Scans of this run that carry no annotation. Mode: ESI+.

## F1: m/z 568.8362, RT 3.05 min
70.0066 | 7
86.0432 | 3
129.0600 | 6
133.0192 | 5
186.0919 | 4
213.0596 | 12
226.0930 | 15
230.0883 | 100
231.0901 | 12
243.1113 | 4
339.1887 | 11
356.2074 | 3
468.2396 | 21
469.2423 | 6

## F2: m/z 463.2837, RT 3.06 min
70.0070 | 12
72.0234 | 12
86.0431 | 58
102.0065 | 15
115.0408 | 12
118.0413 | 24
129.0597 | 51
198.0939 | 20
215.1125 | 12
226.0924 | 100
227.0947 | 17
231.1450 | 19
339.1889 | 56
453.2758 | 21

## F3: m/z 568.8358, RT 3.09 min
70.0067 | 8
129.0600 | 7
133.0193 | 6
183.1167 | 5
186.0921 | 6
213.0595 | 12
226.0926 | 16
229.1297 | 5
230.0883 | 100
231.0907 | 12
243.1108 | 4
339.1893 | 11
468.2401 | 21
469.2411 | 6

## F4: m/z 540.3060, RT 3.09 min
70.0067 | 10
86.0431 | 11
155.0808 | 12
183.0805 | 10
200.1099 | 68
201.1121 | 9
211.1156 | 8
215.1116 | 100
216.1146 | 12
228.1085 | 12
308.1805 | 13
316.1703 | 8
409.2354 | 12
537.2994 | 13

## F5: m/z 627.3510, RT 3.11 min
70.0067 | 8
155.0446 | 21
183.1171 | 6
217.1066 | 25
229.1293 | 79
230.1329 | 11
245.1051 | 19
286.1574 | 39
287.1606 | 6
337.2096 | 6
383.2185 | 100
384.2215 | 23
530.2950 | 10
627.3518 | 21

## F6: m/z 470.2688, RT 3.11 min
70.0067 | 12
86.0433 | 3
120.0363 | 5
127.0437 | 6
155.0445 | 9
183.1174 | 5
217.1069 | 20
229.1296 | 100
230.1326 | 10
245.1045 | 7
342.1897 | 8
376.2112 | 4
410.2419 | 6
467.2670 | 6

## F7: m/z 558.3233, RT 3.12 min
70.0067 | 17
136.0347 | 46
155.0443 | 13
183.1170 | 14
217.1067 | 22
229.1290 | 16
235.1200 | 17
244.1428 | 18
263.1178 | 100
264.1212 | 17
337.2101 | 23
360.1795 | 97
361.1822 | 24
365.2059 | 14

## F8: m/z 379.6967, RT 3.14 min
70.0068 | 43
72.0231 | 24
118.0415 | 25
120.0363 | 27
143.0786 | 32
169.0625 | 19
171.0789 | 25
199.0781 | 32
217.1068 | 100
227.0770 | 38
229.0929 | 26
245.1047 | 57
268.1445 | 31
344.1688 | 22

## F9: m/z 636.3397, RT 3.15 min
70.0068 | 12
116.0253 | 15
120.0362 | 20
136.0348 | 10
211.1174 | 8
233.1036 | 100
233.1401 | 20
234.1064 | 17
261.1020 | 75
261.1379 | 19
262.1053 | 14
279.1142 | 25
358.2011 | 8
376.1759 | 38

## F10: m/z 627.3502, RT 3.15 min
70.0066 | 17
120.0362 | 11
155.0445 | 29
183.1174 | 14
217.1062 | 30
229.1293 | 92
230.0888 | 25
245.1055 | 24
286.1574 | 43
302.1526 | 16
337.2093 | 11
383.2180 | 100
384.2220 | 24
627.3507 | 24

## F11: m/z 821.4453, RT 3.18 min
155.0444 | 17
169.0993 | 46
215.1118 | 96
229.1296 | 17
272.1401 | 45
338.1200 | 41
385.2342 | 38
409.1987 | 51
437.1959 | 100
438.1983 | 25
550.2844 | 48
551.2881 | 13
581.3652 | 27
607.3093 | 38

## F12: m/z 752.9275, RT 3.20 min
215.1119 | 100
216.1151 | 12
226.0932 | 15
316.1713 | 15
340.1482 | 29
344.1685 | 20
425.2428 | 10
453.2397 | 34
540.2755 | 11
635.3524 | 15
636.3436 | 12
638.3527 | 25
653.3643 | 46
654.3660 | 18

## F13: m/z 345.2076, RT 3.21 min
70.0067 | 31
86.0435 | 10
110.0245 | 96
116.0257 | 7
138.0259 | 9
178.1010 | 28
183.1179 | 11
206.1007 | 7
214.1026 | 10
223.1292 | 100
224.1324 | 14
229.1294 | 38
251.1277 | 90
252.1312 | 13

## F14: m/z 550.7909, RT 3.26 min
70.0066 | 10
136.0347 | 20
155.0446 | 12
183.1172 | 13
213.0594 | 13
217.1068 | 12
230.0885 | 100
231.0911 | 12
235.1196 | 18
245.1052 | 12
252.1116 | 10
263.1183 | 10
337.2097 | 34
365.2069 | 26

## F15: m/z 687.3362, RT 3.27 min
70.0071 | 4
212.0759 | 8
217.0553 | 8
229.1297 | 68
230.1331 | 9
251.1274 | 3
288.1004 | 5
439.2848 | 3
440.2430 | 10
441.2454 | 3
534.2181 | 7
572.2816 | 5
647.3055 | 4
685.3699 | 100

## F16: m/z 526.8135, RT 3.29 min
70.0068 | 10
86.0432 | 10
155.0443 | 5
183.1175 | 5
229.1296 | 100
230.1327 | 13
313.6767 | 7
342.1903 | 5
376.2076 | 5
398.7365 | 6
441.7579 | 12
442.2593 | 7
523.3329 | 6
526.8146 | 5

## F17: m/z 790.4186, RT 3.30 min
120.0362 | 8
136.0347 | 7
155.0445 | 9
229.1295 | 49
233.1037 | 16
245.1049 | 7
261.1021 | 21
286.1575 | 25
383.2184 | 100
384.2218 | 22
408.1828 | 10
530.2947 | 17
627.3506 | 6
790.4189 | 96

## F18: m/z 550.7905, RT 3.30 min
70.0067 | 12
136.0350 | 24
155.0445 | 14
183.1172 | 16
213.0599 | 13
217.1070 | 13
230.0883 | 100
231.0905 | 11
235.1199 | 18
245.1048 | 12
252.1119 | 10
263.1178 | 12
337.2098 | 36
365.2065 | 26

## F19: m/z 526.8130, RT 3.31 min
70.0069 | 13
86.0432 | 11
155.0445 | 5
169.0988 | 4
171.0785 | 5
183.1167 | 6
229.1293 | 100
230.1327 | 13
313.6760 | 7
342.1896 | 5
398.7354 | 5
441.7576 | 11
442.2594 | 6
523.3326 | 4

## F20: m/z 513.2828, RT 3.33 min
70.0065 | 17
116.0254 | 11
120.0363 | 15
171.1151 | 29
199.1149 | 10
217.1068 | 14
227.0772 | 10
245.0904 | 100
246.0957 | 13
342.1669 | 29
358.2003 | 11
427.2625 | 13
455.2602 | 31
472.2862 | 12

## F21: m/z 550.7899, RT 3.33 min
70.0070 | 16
136.0350 | 27
155.0439 | 18
183.1180 | 23
211.1159 | 16
213.0593 | 16
217.1068 | 14
229.1289 | 36
230.0883 | 100
235.1194 | 18
245.1039 | 15
263.1176 | 14
337.2097 | 38
365.2059 | 25

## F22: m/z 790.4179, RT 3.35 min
120.0361 | 9
136.0352 | 8
155.0442 | 10
229.1292 | 54
233.1038 | 14
245.1045 | 7
261.1019 | 21
286.1571 | 25
383.2180 | 100
384.2212 | 23
408.1817 | 10
530.2943 | 16
627.3499 | 7
790.4185 | 86

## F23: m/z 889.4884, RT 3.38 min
217.1064 | 9
229.1293 | 22
245.1051 | 10
263.1178 | 9
286.1575 | 11
360.1794 | 9
383.2184 | 100
384.2215 | 22
399.1933 | 6
530.2945 | 6
627.3511 | 41
628.3546 | 16
790.4180 | 4
889.4896 | 29

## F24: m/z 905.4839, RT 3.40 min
120.0364 | 10
217.1065 | 14
227.0763 | 16
245.1045 | 12
247.1194 | 11
318.1647 | 10
344.1684 | 100
345.1712 | 19
491.2454 | 10
562.3017 | 11
588.3024 | 55
589.3061 | 20
659.3441 | 16
905.4843 | 22

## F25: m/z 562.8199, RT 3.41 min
171.1152 | 77
199.0782 | 51
199.1147 | 32
227.0771 | 69
229.0934 | 22
245.1027 | 27
292.1481 | 24
326.1564 | 21
342.1675 | 46
344.1681 | 100
427.2626 | 21
455.2592 | 66
472.2862 | 34
555.3277 | 23

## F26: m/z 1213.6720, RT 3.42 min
230.0886 | 8
337.2091 | 11
365.2065 | 28
594.3235 | 100
595.3268 | 32
596.3286 | 6
609.3389 | 15
838.4507 | 32
839.4547 | 15
984.5623 | 17
985.5661 | 10
1001.5145 | 12
1002.5219 | 6
1213.6704 | 62

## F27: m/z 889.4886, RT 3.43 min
217.1065 | 9
229.1294 | 24
235.1195 | 4
245.1051 | 11
263.1178 | 10
286.1574 | 12
360.1796 | 9
383.2183 | 100
384.2216 | 22
399.1933 | 6
530.2947 | 6
627.3511 | 38
628.3544 | 15
889.4891 | 25

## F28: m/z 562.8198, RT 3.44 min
70.0068 | 22
171.1152 | 73
199.0783 | 48
199.1146 | 32
227.0767 | 66
229.0927 | 25
245.1042 | 31
326.1566 | 22
342.1680 | 48
344.1684 | 100
427.2631 | 23
455.2587 | 67
472.2869 | 34
555.3269 | 23

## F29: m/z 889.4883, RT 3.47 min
217.1067 | 9
229.1292 | 25
235.1195 | 4
245.1054 | 11
263.1178 | 10
286.1574 | 11
360.1797 | 9
383.2184 | 100
384.2215 | 21
399.1930 | 6
530.2950 | 5
627.3508 | 37
628.3538 | 15
889.4890 | 23

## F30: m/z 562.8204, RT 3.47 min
70.0071 | 26
120.0360 | 23
171.1152 | 73
199.0786 | 53
199.1139 | 29
227.0774 | 71
229.0930 | 25
245.1041 | 39
292.1472 | 24
342.1678 | 48
344.1688 | 100
455.2587 | 71
472.2859 | 34
555.3276 | 30

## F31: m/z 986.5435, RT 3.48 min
217.1065 | 7
245.1047 | 10
263.1176 | 7
337.2090 | 21
360.1796 | 8
365.2062 | 46
366.2094 | 10
480.2764 | 100
481.2800 | 26
609.3403 | 10
724.4058 | 33
725.4084 | 17
871.4759 | 8
986.5433 | 57

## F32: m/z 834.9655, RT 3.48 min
136.0346 | 55
169.0984 | 15
181.0643 | 32
197.0996 | 19
229.1296 | 100
275.0845 | 16
292.1111 | 97
293.1129 | 15
421.1639 | 77
422.1682 | 17
624.8799 | 30
625.3786 | 25
730.3823 | 16
834.9670 | 60

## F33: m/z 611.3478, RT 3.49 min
70.0062 | 6
86.0433 | 9
169.0992 | 7
197.0986 | 14
229.1288 | 8
245.0897 | 100
246.0932 | 11
296.1789 | 21
342.1671 | 11
395.2549 | 11
455.2601 | 10
492.3105 | 5
583.3222 | 18
584.3252 | 6

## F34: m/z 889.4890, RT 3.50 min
217.1066 | 10
229.1294 | 26
235.1201 | 4
245.1047 | 11
263.1178 | 10
286.1574 | 13
360.1798 | 9
383.2182 | 100
384.2213 | 21
399.1938 | 7
530.2948 | 6
627.3514 | 35
628.3539 | 12
889.4888 | 20

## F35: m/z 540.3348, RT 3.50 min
70.0069 | 11
86.0431 | 100
155.0447 | 10
169.0987 | 12
183.0453 | 9
197.0992 | 10
199.1515 | 16
227.1500 | 7
229.1298 | 34
245.1627 | 28
268.1450 | 15
296.1436 | 27
381.2384 | 14
409.2358 | 11

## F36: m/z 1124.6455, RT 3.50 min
342.1681 | 11
344.1667 | 13
455.2589 | 13
472.2354 | 11
583.3231 | 38
584.3248 | 14
594.3251 | 11
653.4031 | 9
781.4656 | 52
782.4697 | 21
926.5063 | 100
927.5072 | 52
928.5113 | 15
1124.6433 | 56

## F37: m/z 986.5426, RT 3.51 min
245.1055 | 11
337.2090 | 25
360.1801 | 12
365.2065 | 50
366.2096 | 11
480.2768 | 100
481.2794 | 26
482.2907 | 30
609.3404 | 12
724.4081 | 35
725.4092 | 15
726.4208 | 12
871.4800 | 11
986.5415 | 56

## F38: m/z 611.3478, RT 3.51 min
116.0250 | 13
171.1149 | 19
197.0984 | 17
199.1142 | 28
201.0939 | 21
227.0771 | 20
229.1295 | 15
245.0902 | 100
246.0934 | 15
296.1792 | 23
342.1671 | 17
344.1685 | 27
455.2585 | 22
583.3215 | 41

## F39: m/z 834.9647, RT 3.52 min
136.0350 | 50
181.0634 | 29
197.0992 | 22
211.1161 | 21
229.1297 | 100
230.0892 | 29
244.1037 | 21
245.0941 | 19
292.1102 | 84
421.1652 | 66
624.8791 | 27
625.3816 | 23
832.4480 | 18
834.9649 | 44

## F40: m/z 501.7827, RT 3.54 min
70.0065 | 19
86.0428 | 16
120.0360 | 15
136.0348 | 41
155.0443 | 24
185.1331 | 54
213.1323 | 30
217.1076 | 29
229.1294 | 100
245.1053 | 34
261.1029 | 15
286.1584 | 28
383.2187 | 40
399.1930 | 17

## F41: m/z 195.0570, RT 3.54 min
83.0058 | 5
108.9921 | 3
110.0239 | 19
122.9994 | 12
124.0194 | 3
125.0284 | 4
132.9174 | 2
137.0280 | 2
138.0259 | 100
139.0295 | 5
150.9307 | 2
152.0572 | 2
195.0579 | 29

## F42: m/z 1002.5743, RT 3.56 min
213.1314 | 7
217.1069 | 7
229.1293 | 21
245.1042 | 7
286.1567 | 8
376.2111 | 8
383.2182 | 100
384.2211 | 22
620.3445 | 10
627.3514 | 53
628.3537 | 20
790.4188 | 18
791.4212 | 8
1002.5750 | 42

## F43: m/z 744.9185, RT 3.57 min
169.0992 | 53
197.0987 | 13
229.1294 | 100
230.1328 | 14
338.1205 | 40
409.1991 | 42
410.2029 | 10
437.1960 | 71
438.1989 | 17
550.2857 | 20
607.3099 | 9
624.8792 | 12
625.3788 | 10
686.4016 | 10

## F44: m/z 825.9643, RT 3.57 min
227.0773 | 27
229.1302 | 11
230.0881 | 20
296.1791 | 15
331.1459 | 18
344.1685 | 100
345.1705 | 16
395.2543 | 12
583.3229 | 40
584.3287 | 15
626.3513 | 23
707.4105 | 19
725.4225 | 52
726.4267 | 20

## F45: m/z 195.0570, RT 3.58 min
83.0056 | 4
108.9931 | 3
110.0240 | 21
122.9997 | 11
125.0260 | 3
132.9161 | 2
137.0302 | 3
138.0257 | 100
139.0292 | 5
150.9281 | 4
151.0485 | 14
152.0547 | 4
166.0753 | 6
195.0574 | 29

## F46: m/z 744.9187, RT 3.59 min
70.0067 | 10
169.0992 | 56
197.0983 | 15
229.1292 | 100
230.1321 | 15
338.1204 | 42
339.1245 | 9
409.1990 | 42
410.2027 | 10
437.1953 | 65
438.1992 | 15
550.2845 | 18
624.8792 | 12
625.3785 | 10

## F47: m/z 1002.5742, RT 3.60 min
213.1318 | 7
217.1058 | 8
229.1295 | 22
245.1009 | 8
286.1568 | 10
383.2182 | 100
384.2201 | 18
399.1940 | 8
408.1818 | 8
620.3446 | 8
627.3508 | 46
628.3536 | 19
790.4181 | 14
1002.5732 | 34

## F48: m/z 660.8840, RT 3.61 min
183.1173 | 17
197.0984 | 27
199.0785 | 20
227.0768 | 44
229.0923 | 17
229.1290 | 18
244.1065 | 24
245.0914 | 30
296.1783 | 36
344.1683 | 100
345.1711 | 20
395.2546 | 18
455.2610 | 20
583.3237 | 38

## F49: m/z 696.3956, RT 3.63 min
70.0068 | 8
86.0430 | 6
120.0360 | 6
200.1100 | 43
228.1083 | 15
245.0901 | 100
246.0938 | 12
342.1674 | 19
427.2612 | 7
455.2603 | 15
472.2885 | 8
583.3221 | 34
584.3257 | 13
638.3513 | 12

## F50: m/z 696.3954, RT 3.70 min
120.0367 | 17
183.1178 | 18
200.1101 | 36
211.1171 | 24
229.1296 | 16
245.0907 | 100
260.0807 | 62
326.1924 | 28
342.1680 | 19
345.1790 | 14
373.1756 | 49
428.2071 | 26
455.2569 | 22
583.3248 | 52

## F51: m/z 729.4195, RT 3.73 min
120.0359 | 11
199.0778 | 19
200.1098 | 63
227.0763 | 30
228.1091 | 24
229.0917 | 13
342.1681 | 23
344.1684 | 100
345.1714 | 19
455.2595 | 22
472.2868 | 12
583.3234 | 59
584.3264 | 21
638.3527 | 23

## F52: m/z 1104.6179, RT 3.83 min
227.0769 | 12
245.0905 | 20
344.1678 | 100
345.1736 | 18
472.2344 | 13
554.2607 | 12
583.3228 | 32
584.3284 | 11
926.5065 | 44
927.5073 | 25
990.5605 | 10
991.0594 | 14
991.5556 | 12
1104.6106 | 10

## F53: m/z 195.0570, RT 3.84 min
83.0059 | 7
108.9927 | 5
110.0243 | 22
122.9986 | 14
125.0273 | 3
138.0255 | 100
139.0270 | 6
150.9313 | 2
195.0570 | 27

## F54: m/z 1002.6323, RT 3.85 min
211.1177 | 1
229.1280 | 2
244.1077 | 2
245.0936 | 2
293.1648 | 1
341.1685 | 1
344.1668 | 2
383.2164 | 1
392.2403 | 1
428.2006 | 1
871.5236 | 1
1000.5349 | 1
1000.6146 | 1
1002.6317 | 100

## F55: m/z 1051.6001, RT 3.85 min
211.1178 | 2
227.0759 | 3
229.1306 | 5
244.1076 | 3
245.0912 | 10
341.1699 | 3
344.1699 | 4
360.1771 | 2
455.2587 | 3
473.2662 | 2
583.3298 | 5
584.3265 | 3
827.4462 | 2
1051.6038 | 100

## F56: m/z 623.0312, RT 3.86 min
183.1167 | 6
229.1280 | 9
326.1956 | 7
331.9414 | 7
393.9590 | 13
413.9681 | 9
415.9620 | 10
455.9792 | 16
475.9891 | 15
477.9845 | 31
540.0042 | 76
541.0063 | 10
558.0153 | 29
623.0327 | 100

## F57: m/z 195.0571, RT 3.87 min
68.9847 | 3
83.0059 | 8
108.9935 | 4
110.0246 | 29
122.9988 | 16
138.0256 | 100
139.0284 | 7
150.9315 | 3
195.0565 | 34

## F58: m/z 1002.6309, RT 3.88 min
229.1296 | 5
245.0882 | 3
341.1684 | 4
344.1696 | 2
390.2287 | 3
489.3024 | 6
572.3420 | 3
590.3544 | 4
671.4150 | 4
689.4275 | 5
760.4667 | 11
761.4669 | 3
873.5499 | 3
1002.6324 | 100

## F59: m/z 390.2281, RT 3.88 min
70.0078 | 15
86.0440 | 29
110.0232 | 15
120.0361 | 30
129.0597 | 17
132.0389 | 60
174.0938 | 16
188.1113 | 100
189.1152 | 14
231.1225 | 24
245.1403 | 23
246.1236 | 15
277.1360 | 49
287.1984 | 16

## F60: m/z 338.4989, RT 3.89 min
70.0069 | 31
84.0270 | 29
110.0240 | 100
120.0357 | 25
129.0585 | 32
147.0737 | 29
217.1058 | 22
226.1019 | 15
240.1077 | 10
244.1415 | 78
245.1068 | 12
245.1487 | 11
266.1385 | 13
313.1708 | 18

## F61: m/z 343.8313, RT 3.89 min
70.0064 | 31
84.0269 | 21
110.0241 | 100
120.0363 | 22
129.0598 | 14
147.0733 | 14
214.1026 | 24
229.1295 | 16
240.1049 | 12
244.1420 | 29
251.1285 | 11
266.1379 | 13
274.1346 | 17
288.1331 | 11

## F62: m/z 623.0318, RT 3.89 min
229.1286 | 6
331.9379 | 7
351.9461 | 7
393.9588 | 14
413.9683 | 10
415.9648 | 11
455.9809 | 13
457.9766 | 5
475.9876 | 15
477.9842 | 32
540.0036 | 77
541.0066 | 7
558.0127 | 27
623.0325 | 100

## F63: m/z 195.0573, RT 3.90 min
83.0055 | 9
108.9924 | 6
110.0242 | 23
111.0284 | 2
122.9982 | 12
138.0257 | 100
139.0273 | 3
150.9300 | 3
195.0580 | 31

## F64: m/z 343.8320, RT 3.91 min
70.0070 | 60
84.0275 | 24
110.0248 | 100
114.0126 | 13
116.0253 | 15
120.0355 | 27
129.0594 | 28
147.0741 | 28
214.1020 | 15
217.1058 | 17
223.1299 | 13
229.1291 | 16
244.1409 | 32
266.1402 | 14

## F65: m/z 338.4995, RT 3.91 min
70.0058 | 21
84.0274 | 19
110.0242 | 100
120.0360 | 24
129.0597 | 26
130.0452 | 24
147.0750 | 36
182.0850 | 13
217.1053 | 17
226.1030 | 12
240.1054 | 13
244.1422 | 60
248.1256 | 14
266.1368 | 16

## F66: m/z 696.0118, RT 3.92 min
86.0429 | 18
120.0360 | 31
183.1172 | 18
211.1170 | 26
229.1296 | 67
245.0977 | 18
259.0965 | 31
323.1576 | 28
331.1489 | 46
428.2045 | 100
429.2073 | 22
493.2352 | 20
573.3183 | 17
693.3679 | 19

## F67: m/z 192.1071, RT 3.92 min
83.0071 | 5
91.0018 | 27
108.9792 | 3
110.0237 | 23
111.0121 | 4
118.0187 | 9
119.0050 | 53
120.0069 | 5
123.0002 | 14
133.0116 | 4
138.0257 | 100
147.0309 | 4
150.0156 | 6
192.1079 | 3

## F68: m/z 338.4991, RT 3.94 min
70.0074 | 20
84.0262 | 35
86.0443 | 10
110.0246 | 100
120.0365 | 22
129.0606 | 24
130.0461 | 11
147.0744 | 26
217.1088 | 22
226.1040 | 9
244.1413 | 60
245.1459 | 12
266.1389 | 22
274.1300 | 12

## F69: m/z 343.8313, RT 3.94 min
70.0066 | 38
84.0275 | 35
110.0241 | 100
120.0355 | 27
129.0602 | 35
147.0744 | 20
214.1036 | 23
217.1061 | 24
229.1277 | 26
240.1020 | 19
244.1432 | 34
266.1400 | 19
288.1330 | 14
341.1667 | 14

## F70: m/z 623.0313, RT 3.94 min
183.1179 | 7
229.1276 | 6
331.9384 | 8
351.9468 | 8
393.9588 | 15
413.9676 | 9
415.9655 | 12
455.9808 | 13
475.9873 | 16
477.9851 | 29
540.0038 | 78
541.0078 | 8
558.0145 | 30
623.0327 | 100

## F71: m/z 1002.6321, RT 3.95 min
86.0429 | 3
120.0365 | 3
211.1154 | 3
229.1295 | 6
230.0896 | 3
245.0937 | 3
341.1653 | 6
489.3033 | 3
689.4255 | 2
758.4390 | 2
760.4641 | 3
761.4671 | 3
1000.5168 | 3
1002.6324 | 100

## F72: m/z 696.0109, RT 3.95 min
70.0069 | 26
86.0432 | 20
116.0257 | 19
120.0371 | 24
183.1154 | 18
212.1111 | 18
226.0932 | 26
229.1293 | 42
244.1052 | 19
323.1551 | 20
331.1453 | 48
428.2073 | 100
694.3273 | 18
694.3883 | 21

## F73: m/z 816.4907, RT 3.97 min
86.0430 | 15
136.0347 | 100
137.0380 | 9
185.0964 | 11
235.0831 | 13
245.1626 | 11
338.1937 | 52
348.1781 | 11
473.2703 | 30
501.2666 | 91
502.2695 | 28
572.3071 | 84
573.3105 | 30
685.3939 | 16

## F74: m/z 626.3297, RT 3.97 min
116.0249 | 16
183.1169 | 72
184.1205 | 12
188.0149 | 11
206.0272 | 21
211.1160 | 65
229.1294 | 14
273.1142 | 100
274.1183 | 14
301.1119 | 64
326.1929 | 25
398.1727 | 25
623.0323 | 56
624.0329 | 16

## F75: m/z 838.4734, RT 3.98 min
86.0436 | 1
136.0347 | 2
229.1299 | 2
245.0892 | 2
338.1900 | 1
501.2659 | 2
572.3020 | 2
612.3004 | 1
679.3778 | 1
725.3884 | 9
726.3911 | 4
727.3897 | 1
835.4167 | 2
838.4747 | 100

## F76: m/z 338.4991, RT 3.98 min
70.0067 | 22
84.0268 | 14
110.0245 | 100
129.0597 | 34
130.0455 | 11
147.0730 | 30
155.0531 | 14
182.0852 | 12
217.1066 | 13
226.0996 | 13
240.1049 | 13
244.1424 | 61
248.1258 | 11
313.1711 | 13

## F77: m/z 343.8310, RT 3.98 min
70.0075 | 36
84.0269 | 38
110.0242 | 100
120.0360 | 28
129.0600 | 42
130.0459 | 24
147.0746 | 17
155.0538 | 17
214.1031 | 25
217.1051 | 17
223.1307 | 24
229.1290 | 27
244.1404 | 33
288.1327 | 21

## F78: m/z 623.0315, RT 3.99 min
183.1173 | 36
211.1158 | 24
273.1152 | 57
301.1119 | 30
393.9615 | 18
398.1719 | 11
413.9666 | 10
455.9819 | 14
475.9873 | 21
477.9847 | 29
540.0023 | 78
541.0055 | 11
558.0134 | 24
623.0321 | 100

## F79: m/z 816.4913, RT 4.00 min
86.0428 | 17
136.0348 | 100
137.0381 | 10
185.0961 | 10
235.0824 | 11
245.1628 | 13
338.1931 | 47
339.1963 | 11
473.2705 | 29
501.2672 | 77
502.2697 | 23
572.3068 | 69
573.3094 | 24
685.3947 | 12

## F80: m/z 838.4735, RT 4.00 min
86.0436 | 2
136.0336 | 1
183.1180 | 1
211.1175 | 2
229.1309 | 2
230.0908 | 1
245.0909 | 2
572.3068 | 1
679.3835 | 2
725.3853 | 12
726.3905 | 4
835.4174 | 1
836.4253 | 2
838.4738 | 100

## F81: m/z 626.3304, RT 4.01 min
70.0076 | 6
110.0244 | 6
116.0248 | 9
183.1168 | 33
206.0266 | 8
211.1154 | 27
273.1145 | 57
274.1156 | 6
301.1114 | 27
326.1928 | 7
398.1740 | 8
541.0046 | 11
623.0320 | 100
624.0359 | 29

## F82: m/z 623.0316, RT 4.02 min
183.1166 | 11
211.1167 | 9
273.1147 | 14
301.1120 | 10
393.9584 | 14
413.9685 | 12
415.9617 | 12
455.9807 | 11
475.9891 | 14
477.9818 | 27
540.0034 | 77
541.0065 | 11
558.0145 | 23
623.0319 | 100

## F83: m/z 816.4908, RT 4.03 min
86.0430 | 17
136.0346 | 100
137.0384 | 9
235.0834 | 13
245.1633 | 11
338.1939 | 51
339.1951 | 10
348.1774 | 9
473.2704 | 25
501.2656 | 79
502.2695 | 23
572.3052 | 66
573.3100 | 24
685.3951 | 14

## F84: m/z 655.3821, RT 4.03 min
70.0066 | 21
86.0446 | 6
183.1173 | 74
184.1198 | 8
211.1172 | 29
228.1453 | 82
229.1441 | 11
244.1063 | 15
245.1068 | 8
281.1299 | 100
282.1335 | 16
428.2091 | 23
429.2124 | 8
525.2663 | 6

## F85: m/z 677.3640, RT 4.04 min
86.0427 | 2
110.0247 | 2
116.0267 | 2
120.0363 | 3
183.1150 | 2
207.0840 | 4
211.1176 | 2
229.1295 | 3
244.1052 | 3
422.2020 | 3
494.2702 | 16
495.2687 | 3
674.2593 | 2
677.3642 | 100

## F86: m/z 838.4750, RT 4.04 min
120.0350 | 6
136.0346 | 4
183.1178 | 4
217.1035 | 3
229.1285 | 4
230.0865 | 3
245.0945 | 3
357.1879 | 3
521.2924 | 5
725.3879 | 12
726.3910 | 6
835.4252 | 12
836.4218 | 6
838.4728 | 100

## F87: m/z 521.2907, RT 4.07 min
70.0068 | 9
86.0437 | 8
120.0381 | 4
129.0599 | 7
179.0849 | 5
208.0688 | 6
295.1083 | 41
296.1139 | 6
338.1882 | 6
362.1928 | 15
390.1939 | 4
408.2010 | 100
409.2047 | 21
521.2907 | 100

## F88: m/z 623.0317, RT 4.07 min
86.0429 | 5
244.1055 | 5
331.9385 | 5
351.9443 | 6
393.9613 | 15
413.9671 | 10
415.9641 | 11
455.9821 | 12
475.9888 | 16
477.9820 | 25
540.0023 | 81
541.0043 | 9
558.0146 | 25
623.0315 | 100

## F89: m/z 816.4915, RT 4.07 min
86.0415 | 13
136.0345 | 100
183.1169 | 15
211.1147 | 15
229.1288 | 19
338.1943 | 34
355.2521 | 44
356.2524 | 17
373.2601 | 28
473.2721 | 23
501.2664 | 66
502.2718 | 21
572.3060 | 53
573.3077 | 20

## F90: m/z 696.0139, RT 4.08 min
86.0437 | 26
120.0363 | 32
211.1172 | 18
212.1104 | 15
229.1291 | 34
245.0882 | 16
331.1454 | 52
395.2204 | 16
428.2065 | 100
429.2090 | 18
485.7425 | 15
493.2280 | 15
541.7620 | 18
690.3522 | 14

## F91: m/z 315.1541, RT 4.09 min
103.0054 | 4
105.0217 | 4
110.0238 | 3
137.0302 | 5
138.0385 | 29
139.0423 | 4
149.0208 | 9
151.0490 | 7
152.0575 | 3
166.0756 | 6
167.0831 | 100
168.0862 | 11
271.1603 | 8
315.1554 | 12

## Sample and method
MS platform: impact HD
Preparation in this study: Cultures in diluted BHI, anaerobic, 48 h; extracted with 50% methanol-water; UltiMate 3000 UPLC, Kinetex C18 column (50x2.1 mm, 1.7 um), Maxis Impact Q-TOF, ESI positive mode.
Setting: anaerobic
Run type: medium control
Medium: diluted BHI
Extract: 50% methanol-water
Time: 48 h
Treatment: coffee extract
Study: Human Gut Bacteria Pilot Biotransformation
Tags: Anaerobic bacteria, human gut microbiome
